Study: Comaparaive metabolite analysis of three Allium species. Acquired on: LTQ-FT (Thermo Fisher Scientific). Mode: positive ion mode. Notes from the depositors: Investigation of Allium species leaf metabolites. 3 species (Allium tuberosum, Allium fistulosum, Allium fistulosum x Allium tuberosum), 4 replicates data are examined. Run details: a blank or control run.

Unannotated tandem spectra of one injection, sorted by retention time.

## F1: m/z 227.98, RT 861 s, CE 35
top [70-100%]: 186.97. high [30-70%]: 210.13. mid [10-30%]: 109.19 116.25 149.19 165.20 182.49 186.32 191.33 199.96 204.98 209.18 211.27. low [0-10%]: 88.15 102.23 121.19 135.12 198.11.

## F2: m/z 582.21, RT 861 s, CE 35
top [70-100%]: 370.93. mid [10-30%]: 355.14 518.94. low [0-10%]: 223.08 266.97 281.13.

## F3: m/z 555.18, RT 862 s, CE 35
top [70-100%]: 372.05. high [30-70%]: 370.88 536.49. mid [10-30%]: 355.41 508.76 519.97 528.84 543.08. low [0-10%]: 356.13 396.49 455.12 461.47 490.81 511.02 526.82 537.35 539.84 549.02.

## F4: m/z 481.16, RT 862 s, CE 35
top [70-100%]: 439.90. mid [10-30%]: 435.01 435.77 463.57. low [0-10%]: 318.97 394.97 406.85 424.67 437.04 445.95 457.39 462.83.

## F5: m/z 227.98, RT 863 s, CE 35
top [70-100%]: 186.96. mid [10-30%]: 165.16 209.10 210.23 211.10. low [0-10%]: 85.02 99.14 102.24 121.05 166.30 172.07 184.46 191.31 195.10 205.07 213.12 218.44 219.14.

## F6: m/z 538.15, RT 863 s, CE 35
top [70-100%]: 469.78 520.75. high [30-70%]: 281.80 283.15 297.24 462.30 471.70 485.03 491.88 496.68 504.14 505.08 509.53 519.78 523.02 526.53 537.92. mid [10-30%]: 472.36.

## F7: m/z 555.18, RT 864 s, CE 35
top [70-100%]: 371.91. high [30-70%]: 370.93 537.00. mid [10-30%]: 355.16 356.00 408.76 462.23 467.41 508.68 519.93 539.64 548.33. low [0-10%]: 468.99 483.23 504.02 519.00 535.99 537.79.

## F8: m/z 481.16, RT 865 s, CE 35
top [70-100%]: 439.94. mid [10-30%]: 435.71 456.97 463.37. low [0-10%]: 222.87 372.05 434.75 446.05 449.00 450.70 452.86 462.51 464.08 465.60.

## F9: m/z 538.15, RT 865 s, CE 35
top [70-100%]: 520.14. high [30-70%]: 283.27 446.16 466.54 491.55 492.19 500.06 521.06. mid [10-30%]: 360.16 444.92 469.21 480.81 481.56 492.81 493.49 503.72 504.90 537.81.

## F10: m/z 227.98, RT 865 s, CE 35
top [70-100%]: 187.03. high [30-70%]: 210.17. mid [10-30%]: 88.19 102.13 109.12 204.88. low [0-10%]: 95.24 116.26 123.30 149.30 156.21 165.26 171.10 177.19 182.08 183.92 209.33 211.65.

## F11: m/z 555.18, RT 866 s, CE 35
top [70-100%]: 372.04. high [30-70%]: 370.93. mid [10-30%]: 356.21 508.47 519.69 537.34 539.71 548.25. low [0-10%]: 355.08 407.71 427.21 509.66 513.59 527.35 535.54 536.40 538.15 543.43.

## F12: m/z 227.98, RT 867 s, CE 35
top [70-100%]: 186.99. mid [10-30%]: 88.15 149.20 172.20 184.01 200.06 205.00 209.21 210.07 211.08. low [0-10%]: 102.22 109.05 116.27 121.17 126.37 144.24 165.22 191.20.

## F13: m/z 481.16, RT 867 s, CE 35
top [70-100%]: 439.94. mid [10-30%]: 463.36. low [0-10%]: 435.03 435.92 436.77 445.89 457.21 460.81.

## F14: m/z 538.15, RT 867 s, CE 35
top [70-100%]: 491.83 520.06 521.06. high [30-70%]: 283.10 370.88 392.02 446.11 471.33 505.05 510.46. mid [10-30%]: 425.31 439.84 461.19 472.44 505.99 522.28 523.95 526.22.

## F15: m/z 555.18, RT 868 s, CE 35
top [70-100%]: 370.97 372.04. mid [10-30%]: 355.08 356.11 408.78 461.21 500.14 508.91 519.23 520.18 527.56 537.15 538.15 539.80. low [0-10%]: 450.07 536.32 543.06 548.19.

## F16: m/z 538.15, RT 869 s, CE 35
top [70-100%]: 496.71 519.92 521.01. high [30-70%]: 283.02 469.97 472.27 491.75 504.45 507.05 510.22 523.52. mid [10-30%]: 281.29 424.05 424.98 444.07 494.77 514.57 517.98.

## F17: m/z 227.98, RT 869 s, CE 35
top [70-100%]: 187.08. high [30-70%]: 209.23. mid [10-30%]: 88.08 165.16 184.03 191.24 200.06 204.96 210.15. low [0-10%]: 116.24 121.12 128.10 135.25 171.28 185.07 186.43 195.32 211.15.

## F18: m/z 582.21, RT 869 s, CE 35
top [70-100%]: 370.93. mid [10-30%]: 355.08 518.75. low [0-10%]: 207.10 223.06 267.14 281.12.

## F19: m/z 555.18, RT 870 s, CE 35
top [70-100%]: 371.10 372.06. high [30-70%]: 508.64 537.08. mid [10-30%]: 355.07 356.02 408.81 461.83 519.81 532.97 536.40. low [0-10%]: 467.01 490.67 491.42 495.69 499.18 529.69 549.11.

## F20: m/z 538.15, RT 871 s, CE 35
top [70-100%]: 492.05 520.05 523.01. high [30-70%]: 283.10 464.08 496.41 520.94 526.85. mid [10-30%]: 223.14 235.31 326.27 425.14 502.48 504.88 508.41 509.44 510.41 537.84.

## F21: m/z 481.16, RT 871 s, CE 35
top [70-100%]: 439.83. mid [10-30%]: 445.94 457.54 463.02 463.72. low [0-10%]: 297.84 318.89 371.60 434.81.

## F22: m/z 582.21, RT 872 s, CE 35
top [70-100%]: 370.98. mid [10-30%]: 355.09 518.77. low [0-10%]: 223.11 267.04 281.07.

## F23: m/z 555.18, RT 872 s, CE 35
top [70-100%]: 372.06. high [30-70%]: 370.98. mid [10-30%]: 356.13 408.83 491.80 508.71 513.64 519.84 536.57 539.14 539.81 543.13 548.61. low [0-10%]: 355.09 437.83 492.85 537.47 546.93.

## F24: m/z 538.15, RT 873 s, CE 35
top [70-100%]: 518.03 519.97 521.01. high [30-70%]: 281.19 282.14 298.48 390.82 425.28 469.86 491.73 522.05 526.41. mid [10-30%]: 266.21 419.16 471.91 484.44 523.79 524.45.

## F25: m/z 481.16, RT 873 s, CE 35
top [70-100%]: 439.97. mid [10-30%]: 419.25 439.28 445.88 457.40 462.90 463.76. low [0-10%]: 318.80 371.98 393.07 406.96 434.96 437.47 452.66 465.27 466.17 480.96.

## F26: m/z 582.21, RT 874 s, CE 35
top [70-100%]: 371.03. mid [10-30%]: 355.03. low [0-10%]: 223.15 267.06 281.15 518.93.

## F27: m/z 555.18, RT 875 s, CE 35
top [70-100%]: 371.10 371.94. high [30-70%]: 508.76 519.44 542.47. mid [10-30%]: 355.17 457.94 492.15 511.89 526.84 535.94 536.64 537.32 539.60. low [0-10%]: 422.45 445.99 513.71 534.65.

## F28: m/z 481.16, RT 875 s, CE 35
top [70-100%]: 439.93. mid [10-30%]: 463.58. low [0-10%]: 318.84 371.91 419.69 434.82 437.89 446.04 452.67 456.72 462.73 465.74 469.06.

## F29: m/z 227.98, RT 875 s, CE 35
top [70-100%]: 186.98. mid [10-30%]: 102.22 165.21 181.97 183.91 200.12 204.85 209.16 210.11. low [0-10%]: 88.24 93.16 109.21 121.17 135.18 166.08 191.25 211.00 215.29.

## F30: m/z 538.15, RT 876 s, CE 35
top [70-100%]: 520.07. high [30-70%]: 281.99 491.95 507.91 520.94 522.83. mid [10-30%]: 196.15 300.37 390.58 417.45 463.20 470.14 482.05 503.35 504.52 505.19 510.56 523.69.

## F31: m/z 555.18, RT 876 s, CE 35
top [70-100%]: 371.97. high [30-70%]: 370.88. mid [10-30%]: 356.21 480.71 491.61 508.71 519.65 536.16 536.93 543.05. low [0-10%]: 355.34 461.18 511.60 526.49 534.41 537.67 539.15 539.85.

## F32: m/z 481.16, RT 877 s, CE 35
top [70-100%]: 439.93. mid [10-30%]: 462.96. low [0-10%]: 434.75 445.95 462.05 463.80.

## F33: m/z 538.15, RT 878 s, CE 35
top [70-100%]: 519.98 520.82. high [30-70%]: 282.71 491.87 510.87 523.14. mid [10-30%]: 281.52 294.19 339.34 376.19 380.08 470.03 471.53 496.56 503.82 505.06 528.47 529.88.

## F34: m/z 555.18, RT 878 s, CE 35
top [70-100%]: 370.96 371.96. high [30-70%]: 508.92 519.79 537.42. mid [10-30%]: 355.05 356.32 446.41 466.98 482.38 531.48 536.74. low [0-10%]: 364.62 408.90 419.23 507.78 513.45 527.13.

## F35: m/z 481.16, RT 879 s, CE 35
top [70-100%]: 440.02. mid [10-30%]: 439.38 463.42. low [0-10%]: 371.65 435.02 446.02 450.75 452.98 457.63 462.48 465.81.

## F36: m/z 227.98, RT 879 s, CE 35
top [70-100%]: 186.91. mid [10-30%]: 88.10 95.27 204.89 209.21 210.05 211.02. low [0-10%]: 109.19 116.26 128.22 149.10 158.13 164.96 191.16 200.19 207.50 212.09 216.29.

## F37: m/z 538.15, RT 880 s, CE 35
top [70-100%]: 519.58 520.28. high [30-70%]: 282.24 424.66 462.52 491.49 492.33 509.57 520.89 523.09. mid [10-30%]: 281.05 283.49 446.13 450.91 483.61 496.55 504.78 523.84.

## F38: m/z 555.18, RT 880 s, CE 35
top [70-100%]: 371.98. high [30-70%]: 370.95 537.04. mid [10-30%]: 356.02 408.78 508.82 511.39 513.73 518.97 519.91 534.23 540.02 548.58. low [0-10%]: 354.95 467.21 538.57 541.68 543.23.

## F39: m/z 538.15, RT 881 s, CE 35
top [70-100%]: 519.90 520.78. high [30-70%]: 282.40 302.18 462.35 471.67 492.02 522.10 523.74. mid [10-30%]: 342.26 469.98 489.25 492.78 493.57 496.79 502.17 505.11 528.86.

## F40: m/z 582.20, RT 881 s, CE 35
top [70-100%]: 370.95. mid [10-30%]: 355.05. low [0-10%]: 222.96 267.13 281.12 518.89.

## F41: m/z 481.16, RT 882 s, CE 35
top [70-100%]: 439.84. mid [10-30%]: 463.08. low [0-10%]: 434.83 445.89 457.50 463.87.

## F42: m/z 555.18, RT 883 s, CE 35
top [70-100%]: 372.00. high [30-70%]: 371.06 519.86. mid [10-30%]: 356.01 508.50 513.83 536.82 537.54 548.66. low [0-10%]: 355.02 458.00 509.13 511.26 527.41 530.69 531.49 539.28 543.34.

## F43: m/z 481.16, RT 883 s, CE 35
top [70-100%]: 439.89. mid [10-30%]: 463.22. low [0-10%]: 372.03 434.97 445.91 457.21 457.84 463.89 467.19.

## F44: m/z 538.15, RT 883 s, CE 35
top [70-100%]: 491.84 519.92. high [30-70%]: 281.21 504.73 520.81 522.64. mid [10-30%]: 282.24 283.06 442.36 445.94 469.97 474.73 477.22 490.39 496.82 511.72 514.00 528.29.

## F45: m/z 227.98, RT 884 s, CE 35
top [70-100%]: 186.97. high [30-70%]: 210.18. mid [10-30%]: 95.17 165.19 205.06 209.17. low [0-10%]: 88.06 97.26 101.99 109.26 116.12 121.34 135.17 166.20 182.11 191.17 211.09 218.37.

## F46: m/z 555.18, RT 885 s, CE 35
top [70-100%]: 372.08. high [30-70%]: 356.15 371.07 508.67 519.36 536.49 539.93. mid [10-30%]: 354.98 361.06 427.85 452.12 461.72 482.95 511.98 520.14 526.93 534.43 537.45.

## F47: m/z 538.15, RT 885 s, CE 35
top [70-100%]: 520.08. high [30-70%]: 281.26 470.00. mid [10-30%]: 355.24 445.98 464.69 491.85 496.74 503.56 504.84 510.57 515.92 520.92. low [0-10%]: 223.33 316.20 372.94 481.28 537.92.

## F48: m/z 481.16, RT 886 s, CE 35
top [70-100%]: 439.82. mid [10-30%]: 463.37. low [0-10%]: 390.78 434.96 435.90 446.05 456.28 457.14 457.78.

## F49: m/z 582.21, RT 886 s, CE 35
top [70-100%]: 371.00. mid [10-30%]: 355.11. low [0-10%]: 207.08 223.11 267.03 518.84.

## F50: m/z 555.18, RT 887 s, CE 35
top [70-100%]: 372.01. high [30-70%]: 371.02. mid [10-30%]: 356.09 452.41 457.72 519.65 535.90 536.65 539.48 542.91. low [0-10%]: 482.10 508.78 509.66 526.51 537.36 538.26 540.84 548.32.

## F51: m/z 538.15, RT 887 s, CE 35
top [70-100%]: 519.87. high [30-70%]: 491.92 504.96 520.89. mid [10-30%]: 294.23 355.75 396.07 409.36 445.93 462.90 470.04 471.40 474.30 494.81 496.93 503.80 511.47 523.44.

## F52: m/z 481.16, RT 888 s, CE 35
top [70-100%]: 439.89. mid [10-30%]: 463.04. low [0-10%]: 434.55 435.48 445.91 457.39 463.79 471.43.

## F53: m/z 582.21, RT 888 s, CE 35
top [70-100%]: 370.98. high [30-70%]: 355.07. mid [10-30%]: 518.77. low [0-10%]: 207.10 223.00 267.06 281.12 451.94.

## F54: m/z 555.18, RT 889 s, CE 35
top [70-100%]: 371.97. high [30-70%]: 371.08 508.86 537.20 542.85. mid [10-30%]: 355.26 355.98 468.85 481.24 513.60 519.86 536.38 538.41. low [0-10%]: 408.86 497.01 526.29 528.63 539.85.

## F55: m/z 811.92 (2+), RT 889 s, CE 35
top [70-100%]: 736.72. high [30-70%]: 680.25 737.53. mid [10-30%]: 666.61 681.03 722.81 788.55 1165.56. low [0-10%]: 723.55 728.20 793.38 794.09 802.16 1065.52 1066.52 1164.48 1166.57 1222.53.

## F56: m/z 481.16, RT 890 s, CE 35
top [70-100%]: 439.91. mid [10-30%]: 434.90 439.26 463.29. low [0-10%]: 297.95 318.97 366.95 372.05 396.81 445.81 452.73 456.99 464.01 465.39 466.02.

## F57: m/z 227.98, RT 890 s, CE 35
top [70-100%]: 187.02. mid [10-30%]: 88.15 102.19 135.22 165.06 185.13 191.11 209.27 210.09 211.98. low [0-10%]: 109.27 121.22 166.22 183.74 193.21 204.93 208.05 211.03.

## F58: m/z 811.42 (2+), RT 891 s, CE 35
top [70-100%]: 736.57. high [30-70%]: 680.10. mid [10-30%]: 666.11 680.97 722.58 737.55 788.58 1164.57 1165.56. low [0-10%]: 787.92 793.11 793.98 801.59 994.47 1065.50 1066.44 1166.63 1221.58.

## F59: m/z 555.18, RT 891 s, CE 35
top [70-100%]: 371.89. high [30-70%]: 370.86 519.85. mid [10-30%]: 356.04 509.00 513.71 518.94 536.58 537.45 539.52 548.76. low [0-10%]: 309.20 355.08 408.88 464.83 467.80 533.16 538.38.

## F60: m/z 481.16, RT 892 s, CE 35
top [70-100%]: 439.95. mid [10-30%]: 463.55. low [0-10%]: 371.97 434.95 445.31 445.93 452.88 457.52 462.95 465.89.

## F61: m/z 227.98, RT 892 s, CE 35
top [70-100%]: 186.91. mid [10-30%]: 102.00 165.11 191.25 199.20 209.13 210.06 211.08. low [0-10%]: 88.26 109.18 116.37 133.32 172.14 185.22 195.31 200.26 205.00 212.18.

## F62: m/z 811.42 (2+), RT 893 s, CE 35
top [70-100%]: 736.60. high [30-70%]: 680.11. mid [10-30%]: 666.03 722.64 737.49 788.62 1164.56 1165.53. low [0-10%]: 680.98 727.70 787.84 793.24 794.03 801.79 1065.43 1066.43 1221.54 1222.72.

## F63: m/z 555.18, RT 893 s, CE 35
top [70-100%]: 371.86. high [30-70%]: 370.87 520.08 537.20. mid [10-30%]: 355.08 356.15 508.67 513.88 526.59 536.26 539.63 540.97. low [0-10%]: 408.86 425.38 459.12 511.95 519.22 528.07.

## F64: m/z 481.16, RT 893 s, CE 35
top [70-100%]: 439.92. mid [10-30%]: 434.81 463.53. low [0-10%]: 367.35 445.89 452.19 457.44 462.70.

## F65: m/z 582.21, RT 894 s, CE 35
top [70-100%]: 370.92. high [30-70%]: 355.09. low [0-10%]: 223.13 267.14 281.01 518.84.

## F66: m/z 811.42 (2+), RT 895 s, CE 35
top [70-100%]: 736.57. high [30-70%]: 680.11. mid [10-30%]: 737.55 788.18 1164.54. low [0-10%]: 665.83 666.61 681.07 722.46 723.20 727.70 793.17 793.96 801.62 1065.50 1165.55 1166.56 1221.58.

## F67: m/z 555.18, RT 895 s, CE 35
top [70-100%]: 372.00. high [30-70%]: 371.03 520.13 536.81. mid [10-30%]: 355.17 356.14 467.42 508.71 513.71 528.01 531.78 537.57 539.60 545.57. low [0-10%]: 424.08 456.14 457.72 548.54.

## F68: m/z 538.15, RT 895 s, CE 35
top [70-100%]: 491.90 520.08. high [30-70%]: 283.25 469.85 471.86 496.97 520.99 521.94. mid [10-30%]: 195.00 297.06 392.80 422.79 445.99 494.91 505.16 523.82 532.46 538.01.

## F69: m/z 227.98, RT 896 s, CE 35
top [70-100%]: 186.92. mid [10-30%]: 165.21 172.04 209.19 210.12. low [0-10%]: 88.02 102.18 109.09 130.17 181.97 183.22 184.19 191.28 195.51 200.02 204.79 207.13 211.14.

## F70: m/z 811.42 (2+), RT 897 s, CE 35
top [70-100%]: 736.59. high [30-70%]: 680.10. mid [10-30%]: 722.59 737.52 787.82 1164.56 1165.57. low [0-10%]: 665.78 666.52 681.00 788.64 793.21 793.98 801.69 1065.49 1066.49 1221.49 1222.52.

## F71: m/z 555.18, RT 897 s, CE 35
top [70-100%]: 372.02. high [30-70%]: 371.11 539.63. mid [10-30%]: 457.95 508.69 519.87 537.29 538.23 540.55. low [0-10%]: 308.11 355.07 474.86 481.78 534.84 536.02 536.65 543.71 549.25.

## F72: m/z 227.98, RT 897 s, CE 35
top [70-100%]: 186.94. mid [10-30%]: 88.23 102.17 165.14 191.13 209.15 210.06. low [0-10%]: 95.13 109.02 128.08 149.17 166.01 167.32 171.48 181.22 195.26 200.10 211.99.

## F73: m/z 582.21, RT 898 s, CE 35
top [70-100%]: 370.95. high [30-70%]: 355.05. mid [10-30%]: 518.79. low [0-10%]: 223.01 267.02 281.08 444.97.

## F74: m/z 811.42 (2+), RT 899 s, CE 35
top [70-100%]: 736.58. high [30-70%]: 680.07. mid [10-30%]: 737.47 788.09 1164.54 1165.53. low [0-10%]: 665.81 666.52 681.10 722.38 723.08 788.97 793.38 801.75 1065.46 1066.51 1221.53 1222.67.
